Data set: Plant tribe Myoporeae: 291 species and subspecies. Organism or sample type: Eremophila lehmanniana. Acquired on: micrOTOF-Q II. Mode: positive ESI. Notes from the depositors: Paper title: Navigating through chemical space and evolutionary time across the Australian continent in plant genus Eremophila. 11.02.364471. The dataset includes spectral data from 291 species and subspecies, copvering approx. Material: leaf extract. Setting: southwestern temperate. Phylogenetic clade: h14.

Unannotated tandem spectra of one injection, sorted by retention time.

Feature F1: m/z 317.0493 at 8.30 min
107.083 / 32
139.109 / 39
159.080 / 57
168.008 / 33
274.056 / 34
302.042 / 1000
303.045 / 213
304.048 / 48

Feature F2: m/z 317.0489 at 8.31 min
302.042 / 1000
303.044 / 146

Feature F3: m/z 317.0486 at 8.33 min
168.012 / 31
302.042 / 1000
303.048 / 105

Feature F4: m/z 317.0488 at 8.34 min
302.043 / 1000
303.048 / 136
304.053 / 41

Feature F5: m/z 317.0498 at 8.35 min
168.003 / 51
302.041 / 1000
303.047 / 141

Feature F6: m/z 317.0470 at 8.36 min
168.004 / 30
302.042 / 1000
303.042 / 153

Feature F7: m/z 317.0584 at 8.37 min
169.020 / 32
302.043 / 1000
303.043 / 111
317.062 / 478

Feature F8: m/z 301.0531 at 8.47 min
121.026 / 356
214.031 / 312
286.049 / 1000
287.059 / 391

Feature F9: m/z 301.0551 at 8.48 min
119.050 / 204
185.130 / 156
286.048 / 1000
287.049 / 186

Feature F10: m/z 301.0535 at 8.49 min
137.071 / 177
145.103 / 388
209.098 / 180
221.155 / 170
269.047 / 224
286.048 / 1000
287.063 / 202

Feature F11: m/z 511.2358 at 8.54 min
85.031 / 101
109.035 / 55
109.099 / 56
151.036 / 73
243.105 / 266
244.112 / 132
257.119 / 88
267.160 / 60
271.140 / 63
313.178 / 1000
314.185 / 146
315.167 / 59

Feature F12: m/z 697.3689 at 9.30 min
195.071 / 46
201.049 / 70
203.075 / 162
219.062 / 38
229.093 / 61
266.911 / 80
271.174 / 68
294.149 / 45
295.170 / 130
313.179 / 632
314.181 / 206
331.190 / 1000
332.193 / 245
339.139 / 38
397.367 / 35

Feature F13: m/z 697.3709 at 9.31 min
173.044 / 39
201.056 / 117
202.056 / 39
203.072 / 97
229.096 / 72
295.169 / 95
313.178 / 870
314.181 / 235
331.189 / 1000
332.197 / 245
349.185 / 41

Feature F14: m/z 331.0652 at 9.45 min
95.085 / 179
109.102 / 217
163.073 / 179
179.074 / 172
189.048 / 183
201.068 / 328
201.120 / 179
203.066 / 290
215.102 / 283
221.059 / 179
229.083 / 279
243.101 / 255
255.110 / 238
257.115 / 310
270.051 / 604
295.169 / 286
302.052 / 193
312.154 / 186
313.181 / 179
313.217 / 172
315.050 / 1000
316.050 / 710

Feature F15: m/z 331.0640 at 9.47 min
69.071 / 129
109.105 / 103
131.085 / 94
143.096 / 89
159.074 / 94
201.049 / 211
203.072 / 156
227.076 / 89
229.086 / 149
255.100 / 211
256.104 / 91
270.048 / 229
270.122 / 114
271.126 / 94
286.076 / 123
287.057 / 122
301.032 / 196
302.043 / 105
311.164 / 196
312.164 / 171
315.045 / 1000
316.058 / 664
316.131 / 103
317.061 / 131

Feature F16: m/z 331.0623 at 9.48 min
81.068 / 200
109.101 / 134
123.119 / 128
129.091 / 113
189.063 / 141
201.055 / 109
203.060 / 183
207.057 / 97
227.105 / 94
242.046 / 105
243.102 / 122
246.113 / 132
255.099 / 244
256.093 / 155
270.054 / 212
271.027 / 111
271.082 / 107
287.070 / 296
298.045 / 187
301.031 / 160
311.172 / 254
312.169 / 172
313.197 / 107
315.045 / 1000
316.055 / 754
317.072 / 114

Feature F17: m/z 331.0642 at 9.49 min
128.117 / 140
159.929 / 311
187.065 / 105
201.052 / 235
203.072 / 165
207.080 / 132
213.038 / 105
215.063 / 111
221.083 / 101
222.081 / 101
231.121 / 165
243.130 / 126
255.215 / 111
259.137 / 140
269.104 / 105
270.047 / 369
273.108 / 161
286.032 / 161
287.051 / 163
301.029 / 181
302.054 / 169
311.159 / 225
315.049 / 1000
316.060 / 707

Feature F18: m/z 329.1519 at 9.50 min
81.070 / 238
109.110 / 210
129.074 / 246
157.095 / 198
159.035 / 234
172.078 / 246
173.065 / 266
175.128 / 222
201.055 / 359
203.069 / 682
213.064 / 214
215.067 / 423
219.158 / 210
221.080 / 226
241.078 / 258
245.097 / 270
253.167 / 198
254.166 / 218
255.105 / 351
270.056 / 439
273.115 / 250
287.099 / 214
301.032 / 327
302.028 / 242
311.167 / 750
313.176 / 319
313.234 / 246
315.038 / 1000
316.055 / 766

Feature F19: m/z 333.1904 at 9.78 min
168.003 / 35
301.037 / 47
316.056 / 1000
317.060 / 673
318.064 / 122
331.083 / 529

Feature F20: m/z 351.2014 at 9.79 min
69.069 / 127
81.068 / 70
145.062 / 130
147.080 / 75
159.079 / 309
161.096 / 449
162.096 / 122
173.090 / 110
175.109 / 78
187.077 / 194
187.108 / 189
189.052 / 109
189.092 / 130
191.070 / 141
201.129 / 175
203.070 / 339
205.084 / 1000
206.091 / 143
215.141 / 129
217.085 / 71
217.852 / 70
227.109 / 86
228.205 / 73
229.151 / 60
231.103 / 268
232.124 / 90
241.131 / 72
245.115 / 185
259.135 / 83
269.184 / 77
271.209 / 84
297.179 / 77
315.192 / 397
316.206 / 125
333.201 / 94
333.255 / 102

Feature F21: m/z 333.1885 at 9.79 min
168.003 / 39
189.091 / 52
301.036 / 41
316.056 / 1000
317.062 / 665
318.062 / 161
319.069 / 33
331.078 / 562

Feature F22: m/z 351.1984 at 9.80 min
69.069 / 122
83.083 / 50
145.061 / 82
147.080 / 110
159.079 / 184
161.095 / 385
162.094 / 53
173.096 / 50
175.074 / 43
175.118 / 47
177.053 / 57
187.073 / 206
187.108 / 117
189.057 / 100
189.092 / 184
191.072 / 109
201.128 / 152
203.068 / 151
203.115 / 50
204.083 / 44
205.085 / 1000
206.088 / 160
207.063 / 46
215.141 / 55
217.083 / 71
219.099 / 68
227.107 / 69
231.100 / 235
232.111 / 46
245.115 / 198
259.131 / 64
297.182 / 56
315.196 / 277
316.199 / 93
333.218 / 50
333.273 / 62

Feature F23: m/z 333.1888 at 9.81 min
168.006 / 52
189.090 / 76
205.092 / 55
288.073 / 35
301.031 / 37
316.057 / 1000
317.060 / 651
318.067 / 90
331.080 / 507

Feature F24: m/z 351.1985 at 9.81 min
69.070 / 45
111.115 / 46
145.067 / 73
147.080 / 52
159.078 / 218
161.095 / 368
165.051 / 60
171.087 / 52
173.096 / 50
175.106 / 44
187.077 / 151
187.106 / 119
189.055 / 203
189.089 / 221
190.061 / 54
191.072 / 212
201.127 / 131
203.069 / 277
204.073 / 46
205.087 / 1000
206.086 / 82
207.066 / 103
213.120 / 46
215.141 / 110
217.085 / 97
219.100 / 79
231.105 / 270
232.102 / 86
245.116 / 155
246.122 / 46
259.142 / 53
279.174 / 49
297.191 / 52
315.196 / 282
316.191 / 92
333.205 / 77

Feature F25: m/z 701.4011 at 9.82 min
189.045 / 43
191.067 / 43
205.085 / 282
219.100 / 51
231.105 / 64
271.207 / 163
297.193 / 72
315.196 / 1000
315.331 / 44
316.198 / 219
317.196 / 52
317.240 / 55
333.204 / 975
334.204 / 159
335.209 / 63
351.218 / 554
352.224 / 171

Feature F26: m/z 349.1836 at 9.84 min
69.070 / 292
81.071 / 57
83.084 / 59
145.067 / 59
159.083 / 79
161.096 / 187
163.078 / 54
185.057 / 53
187.035 / 121
187.075 / 101
187.110 / 64
189.054 / 1000
190.057 / 139
191.067 / 131
201.058 / 122
201.124 / 55
203.070 / 729
204.071 / 115
205.087 / 731
207.066 / 842
208.076 / 60
215.141 / 68
217.086 / 166
219.070 / 55
221.083 / 222
222.081 / 49
229.088 / 132
231.103 / 201
233.079 / 63
245.118 / 105
257.118 / 91
259.131 / 57
313.174 / 176
315.202 / 178
331.185 / 152
332.185 / 49

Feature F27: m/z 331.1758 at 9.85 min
316.057 / 1000
317.061 / 134

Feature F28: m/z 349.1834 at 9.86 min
69.069 / 206
145.062 / 41
159.076 / 55
161.098 / 71
163.039 / 62
187.041 / 108
187.072 / 105
189.055 / 1000
190.060 / 96
191.069 / 111
201.055 / 221
202.056 / 44
203.072 / 697
204.072 / 124
205.084 / 364
207.063 / 664
208.067 / 103
213.123 / 43
215.067 / 115
217.085 / 130
219.082 / 47
221.080 / 324
227.101 / 51
229.083 / 168
229.120 / 61
231.103 / 124
231.140 / 80
233.079 / 44
235.095 / 91
243.100 / 66
245.120 / 79
257.116 / 64
285.186 / 40
313.183 / 103
315.192 / 76
331.187 / 127

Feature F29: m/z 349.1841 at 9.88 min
69.069 / 224
83.086 / 63
161.059 / 82
161.092 / 70
181.045 / 61
187.042 / 130
189.054 / 1000
190.058 / 104
191.068 / 104
201.059 / 163
201.121 / 46
202.057 / 46
203.069 / 617
204.078 / 109
205.083 / 239
207.066 / 824
208.072 / 91
215.073 / 95
217.080 / 121
218.086 / 43
219.068 / 50
221.082 / 370
222.082 / 59
229.084 / 129
231.100 / 93
231.133 / 76
235.100 / 56
243.105 / 69
245.110 / 65
247.096 / 75
257.118 / 97
275.122 / 58
311.154 / 46
313.178 / 133
331.187 / 166
332.191 / 51

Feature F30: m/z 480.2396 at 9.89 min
90.055 / 1000
95.088 / 67
203.071 / 102
207.066 / 76
221.081 / 351
221.175 / 49
229.094 / 54
247.099 / 52
249.062 / 49
257.117 / 51
287.198 / 137
293.145 / 49
311.174 / 51
313.178 / 283
314.182 / 67
321.739 / 49
331.189 / 232
361.408 / 61
373.197 / 124
402.217 / 324
403.216 / 55
403.294 / 48
420.237 / 72
434.241 / 59
462.244 / 210
463.253 / 61
